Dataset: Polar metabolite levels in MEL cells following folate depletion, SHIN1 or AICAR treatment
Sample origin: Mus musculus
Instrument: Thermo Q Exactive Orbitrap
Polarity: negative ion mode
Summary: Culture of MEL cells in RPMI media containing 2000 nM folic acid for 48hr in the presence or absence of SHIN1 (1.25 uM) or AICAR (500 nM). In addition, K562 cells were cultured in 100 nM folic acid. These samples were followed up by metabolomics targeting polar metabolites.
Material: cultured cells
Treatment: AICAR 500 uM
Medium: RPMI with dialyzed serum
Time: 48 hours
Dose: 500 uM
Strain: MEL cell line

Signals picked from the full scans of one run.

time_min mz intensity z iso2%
3.05 386.986 2.4e5 - -
3.05 72.009 1.2e5 - -
3.05 102.064 8.6e4 - -
3.07 309.009 1.1e6 - -
3.07 83.014 5.7e5 - -
3.07 379.051 2.7e5 - -
3.07 241.012 1.9e5 - -
3.07 411.078 1.6e5 - -
3.07 214.055 1.2e5 - -
3.10 287.040 9.2e5 1 -
3.10 396.078 4.6e5 1 -
3.10 115.051 3.6e5 - -
3.10 142.051 3.0e5 - -
3.10 515.051 2.2e5 1 -
3.10 289.017 2.0e5 - -
3.10 236.004 2.0e5 - -
3.10 119.012 1.9e5 - -
3.10 268.031 1.8e5 - -
3.10 197.006 1.5e5 - -
3.10 348.057 1.4e5 - -
3.10 860.124 1.3e5 - -
3.10 874.677 1.0e5 - -
3.10 387.037 1.0e5 - -
3.10 312.055 8.5e4 - -
3.10 390.085 8.4e4 - -
3.10 208.985 8.0e4 - -
3.10 168.041 7.2e4 - -
3.10 511.100 7.1e4 - -
3.12 183.041 6.9e5 1 -
3.12 197.993 5.7e5 - -
3.12 172.958 5.3e5 - -
3.12 230.035 4.5e5 - -
3.12 364.052 3.4e5 - -
3.12 397.062 3.3e5 1 -
3.12 581.117 3.1e5 1 -
3.12 153.000 2.8e5 - -
3.12 404.052 2.7e5 - -
3.12 158.993 2.0e5 - -
3.12 218.067 1.6e5 - -
3.12 233.030 1.6e5 - -
3.12 380.083 1.5e5 - -
3.12 259.009 1.5e5 - -
3.12 183.030 1.4e5 - -
3.12 435.094 1.0e5 - -
3.12 172.061 1.0e5 - -
3.12 437.074 1.0e5 - -
3.12 347.081 9.7e4 - -
3.12 301.067 9.2e4 - -
3.12 181.025 8.4e4 - -
3.14 473.073 1.9e5 - -
3.14 325.067 1.5e5 - -
3.14 298.076 1.5e5 - -
3.17 377.053 7.9e5 1 -
3.17 376.057 1.7e5 - -
3.17 404.100 1.3e5 - -
3.17 372.057 9.4e4 - -
3.19 199.072 3.5e5 - -
3.19 161.045 3.4e5 - -
3.19 159.041 2.7e5 - -
3.19 443.094 2.5e5 1 -
3.19 130.014 2.2e5 - -
3.19 288.072 1.9e5 - -
3.19 435.058 1.4e5 - -
3.19 127.015 1.0e5 - -
3.19 105.936 1.0e5 - -
3.19 271.009 9.7e4 - -
3.19 104.035 9.6e4 - -
3.19 116.051 9.5e4 - -
3.19 270.025 9.2e4 - -
3.19 448.090 8.0e4 - -
3.19 130.931 7.2e4 - -
3.19 497.085 7.2e4 - -
3.22 102.056 1.2e5 - -
3.22 248.041 9.7e4 - -
3.22 577.104 8.4e4 - -
3.22 375.057 8.0e4 - -
3.24 243.014 9.2e4 - -
3.24 454.083 8.2e4 - -
3.26 110.025 1.1e6 1 -
3.26 176.056 1.0e6 1 -
3.26 364.088 5.9e5 - -
3.26 300.036 1.6e5 - -
3.26 496.093 1.3e5 - -
3.26 383.073 8.9e4 - -
3.26 227.128 7.2e4 - -
3.29 140.035 7.0e5 - -
3.29 228.015 5.1e5 - -
3.29 185.009 3.9e5 - -
3.29 139.051 3.8e5 - -
3.29 123.020 2.8e5 - -
3.29 170.009 2.8e5 - -
3.29 183.077 2.4e5 - -
3.29 95.025 2.1e5 - -
3.29 401.053 1.1e5 - -
3.29 451.084 1.0e5 - -
3.29 399.068 7.8e4 - -
3.29 165.067 7.3e4 - -
3.31 363.074 7.3e5 - -
3.31 109.040 7.2e5 - -
3.31 152.983 3.0e5 - -
